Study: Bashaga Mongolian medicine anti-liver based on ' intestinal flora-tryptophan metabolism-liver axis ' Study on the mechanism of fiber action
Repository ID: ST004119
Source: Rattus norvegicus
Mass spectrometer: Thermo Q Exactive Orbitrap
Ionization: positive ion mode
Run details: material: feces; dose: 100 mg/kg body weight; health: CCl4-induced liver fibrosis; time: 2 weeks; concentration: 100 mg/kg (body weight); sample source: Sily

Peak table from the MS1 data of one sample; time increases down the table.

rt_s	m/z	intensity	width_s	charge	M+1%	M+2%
261	166.9908	2.7e5	76	-	-	-
261	407.2931	2.3e5	15	-	-	-
263	122.0966	1.6e6	17	-	-	-
263	164.1071	1.0e6	6	-	-	-
263	247.1804	9.1e5	6	-	-	-
263	246.2427	8.6e5	9	-	-	-
263	399.2276	6.2e5	9	-	-	-
263	416.2458	5.2e5	24	-	-	-
263	377.2680	4.2e5	13	-	-	-
263	381.2263	2.3e5	28	-	-	-
263	413.2685	2.3e5	13	-	-	-
263	477.2838	2.3e5	22	-	-	-
263	359.2691	2.2e5	13	-	-	-
263	490.3603	2.1e5	13	-	-	-
263	337.2004	1.8e5	17	-	-	-
265	214.2529	7.5e5	11	-	-	-
265	361.2372	6.2e5	22	-	-	-
265	301.1620	4.1e5	9	-	-	-
265	105.0703	1.9e5	13	-	-	-
267	472.3486	1.4e6	15	-	-	-
267	817.5806	1.2e6	7	1	52	-
267	333.2631	7.9e5	13	-	-	-
267	463.2141	7.1e5	15	-	-	-
267	245.1535	7.0e5	15	-	-	-
267	261.2211	3.3e5	11	-	-	-
267	163.1117	3.1e5	30	-	-	-
267	137.0961	2.4e5	76	-	-	-
270	423.3253	2.0e6	9	1	30	-
270	321.2422	9.2e5	54	-	-	-
270	611.3429	7.8e5	15	-	-	-
270	384.2590	7.3e5	9	-	-	-
270	301.2161	5.8e5	78	-	-	-
270	359.2213	4.7e5	28	-	-	-
270	439.2843	4.4e5	32	-	-	-
270	433.3307	4.3e5	75	-	-	-
270	419.2787	3.5e5	54	-	-	-
270	371.2428	3.3e5	9	-	-	-
270	504.2403	3.2e5	17	-	-	-
270	370.2586	2.1e5	9	-	-	-
270	363.2163	2.1e5	11	-	-	-
272	347.3056	9.2e5	13	-	-	-
272	457.2947	5.6e5	33	-	-	-
272	475.3050	5.0e5	100	-	-	-
272	150.0914	4.0e5	11	-	-	-
272	379.2469	3.8e5	24	-	-	-
272	345.1331	3.4e5	30	-	-	-
272	444.3187	3.2e5	39	-	-	-
272	305.2108	2.9e5	41	-	-	-
272	255.1589	2.6e5	28	-	-	-
272	143.1067	2.1e5	20	-	-	-
272	285.2214	2.1e5	15	-	-	-
272	435.2360	2.0e5	20	-	-	-
272	199.9753	2.0e5	13	-	-	-
274	295.2266	1.7e6	17	1	21	-
274	277.2161	1.3e6	65	1	21	-
274	353.2307	1.0e6	17	-	-	-
274	447.2721	9.0e5	15	-	-	-
274	385.2736	6.8e5	13	-	-	-
274	425.2894	5.8e5	11	-	-	-
274	831.2818	2.6e5	9	-	-	-
276	243.1015	1.7e6	9	-	-	-
276	331.2265	1.4e6	13	-	-	-
276	615.2328	1.2e6	9	-	-	-
276	313.2159	8.3e5	17	-	-	-
276	179.0703	7.1e5	11	-	-	-
276	123.0442	4.2e5	17	-	-	-
276	229.1434	3.5e5	9	-	-	-
276	407.2056	2.9e5	9	-	-	-
276	323.2214	2.8e5	24	-	-	-
276	449.3048	2.1e5	11	-	-	-
278	437.3021	2.3e6	11	1	26	-
278	285.6642	2.3e6	9	-	-	-
278	377.1958	2.2e6	11	-	-	-
278	473.3627	1.7e6	11	-	-	-
278	293.6503	1.5e6	9	-	-	-
278	351.2528	1.5e6	9	-	-	-
278	471.3470	1.4e6	35	-	-	-
278	453.3362	1.3e6	32	1	39	-
278	267.1953	1.3e6	11	-	-	-
278	471.3104	1.3e6	22	1	34	-
278	501.3200	1.2e6	17	-	-	-
278	337.2371	1.2e6	37	1	28	-
278	299.1275	1.1e6	11	-	-	-
278	147.0441	1.0e6	9	-	-	-
278	343.2631	1.0e6	11	-	-	-
278	242.2477	1.0e6	11	-	-	-
278	489.3205	9.8e5	26	-	-	-
278	461.3258	8.5e5	54	1	35	-
278	325.2000	8.4e5	13	-	-	-
278	147.1169	8.4e5	28	-	-	-
278	315.2318	7.5e5	20	-	-	-
278	519.3315	7.5e5	15	-	-	-
278	483.3102	7.1e5	15	-	-	-
278	425.3047	6.9e5	41	1	37	-
278	547.3602	6.7e5	95	1	39	-
278	453.2996	6.6e5	15	-	-	-
278	349.2372	6.6e5	15	-	-	-
278	469.2962	5.8e5	17	-	-	-
278	319.2415	5.1e5	15	-	-	-
278	491.3361	4.9e5	17	-	-	-
278	393.2253	4.5e5	48	-	-	-
278	267.1590	4.3e5	13	-	-	-
278	412.2349	4.3e5	11	-	-	-
278	517.3141	4.1e5	50	-	-	-
278	213.1636	3.7e5	41	-	-	-
278	433.3098	3.6e5	43	-	-	-
278	165.1275	3.6e5	28	-	-	-
278	407.2941	3.0e5	20	-	-	-
278	425.2301	2.7e5	9	-	-	-
278	465.3002	2.6e5	9	-	-	-
278	273.2211	2.6e5	33	-	-	-
278	133.0649	2.5e5	15	-	-	-
278	471.2742	2.4e5	13	-	-	-
278	195.9936	2.3e5	50	-	-	-
278	107.0860	2.2e5	35	-	-	-
278	399.2891	2.1e5	20	-	-	-
281	431.3156	1.7e6	22	-	-	-
281	429.1177	1.6e6	9	-	-	-
281	413.3036	1.5e6	69	-	-	-
281	485.3259	1.3e6	17	-	-	-
281	503.3364	1.1e6	17	1	34	-
281	277.1433	1.1e6	9	-	-	-
281	359.1487	1.1e6	9	-	-	-
281	443.3156	1.1e6	39	-	-	-
281	110.5221	9.0e5	26	-	-	-
281	467.3154	8.9e5	15	1	42	-
281	486.3282	8.7e5	15	-	-	-
281	365.2321	8.3e5	11	-	-	-
281	395.2407	6.3e5	24	-	-	-
281	289.2161	5.9e5	20	-	-	-
281	456.3551	5.8e5	11	-	-	-
281	445.2559	5.6e5	22	-	-	-
281	329.2109	5.2e5	11	-	-	-
281	307.1904	5.2e5	22	-	-	-
281	619.3122	4.4e5	11	-	-	-
281	469.1104	4.2e5	9	-	-	-
281	257.2263	4.0e5	13	-	-	-
281	389.1949	3.7e5	17	-	-	-
281	442.2797	3.5e5	39	-	-	-
281	253.1949	3.4e5	24	-	-	-
281	503.2990	3.0e5	78	-	-	-
281	410.4101	2.9e5	11	-	-	-
281	412.2693	2.4e5	17	-	-	-
281	259.1692	2.3e5	26	-	-	-
281	416.3236	2.3e5	20	-	-	-
281	660.3792	2.2e5	9	-	-	-
281	207.1016	2.0e5	9	-	-	-
281	379.2113	2.0e5	22	-	-	-
281	283.2055	1.9e5	17	-	-	-
281	422.2896	1.7e5	11	-	-	-
283	458.3345	6.9e5	22	-	-	-
283	496.3092	6.4e5	11	-	-	-
283	505.3148	5.4e5	48	-	-	-
283	491.2819	2.8e5	15	-	-	-
283	161.0962	1.7e5	30	-	-	-
285	250.1120	1.2e6	7	-	-	-
285	411.3255	6.7e5	13	-	-	-
285	427.2667	4.1e5	17	-	-	-
287	459.3468	1.7e6	26	1	35	-
287	316.2844	1.6e6	7	-	-	-
287	114.0917	1.4e6	80	-	-	-
287	461.2997	1.3e6	9	1	40	-
287	253.2160	1.3e6	7	-	-	-
287	411.3580	9.6e5	9	-	-	-
287	235.2055	6.1e5	9	-	-	-
287	151.0754	5.5e5	11	-	-	-
287	217.1951	3.7e5	13	-	-	-
287	401.1592	3.2e5	15	-	-	-
287	143.9809	1.9e5	37	-	-	-
289	326.1047	1.4e6	9	-	-	-
289	355.2949	1.1e6	9	-	-	-
289	488.3451	1.0e6	13	-	-	-
289	373.3055	6.9e5	15	-	-	-
289	538.3530	3.9e5	17	-	-	-
289	367.1312	3.1e5	9	-	-	-
289	412.2924	2.7e5	9	-	-	-
289	179.1431	1.9e5	20	-	-	-
291	149.1325	2.2e6	11	1	12	-
291	311.2366	1.4e6	11	1	27	-
291	193.1223	1.2e6	11	-	-	-
291	227.1640	1.1e6	9	-	-	-
291	303.1702	8.2e5	11	-	-	-
291	673.2892	7.7e5	11	1	42	-
291	230.2478	7.6e5	13	-	-	-
291	530.3893	6.7e5	13	-	-	-
291	283.2418	6.6e5	15	-	-	-
291	136.0216	4.2e5	20	-	-	-
291	325.2733	4.2e5	13	-	-	-
291	111.5217	3.5e5	13	-	-	-
291	383.2762	3.2e5	9	-	-	-
291	200.2295	3.1e5	41	-	-	-
291	328.1414	3.1e5	13	-	-	-
291	123.1170	2.9e5	41	-	-	-
291	272.2582	2.6e5	9	-	-	-
294	315.2528	1.3e6	13	1	20	30
294	464.3196	1.2e6	11	-	-	-
294	333.2632	1.0e6	15	-	-	-
294	361.2845	9.5e5	13	-	-	-
294	446.3096	8.0e5	15	-	-	-
294	231.1590	4.9e5	9	-	-	-
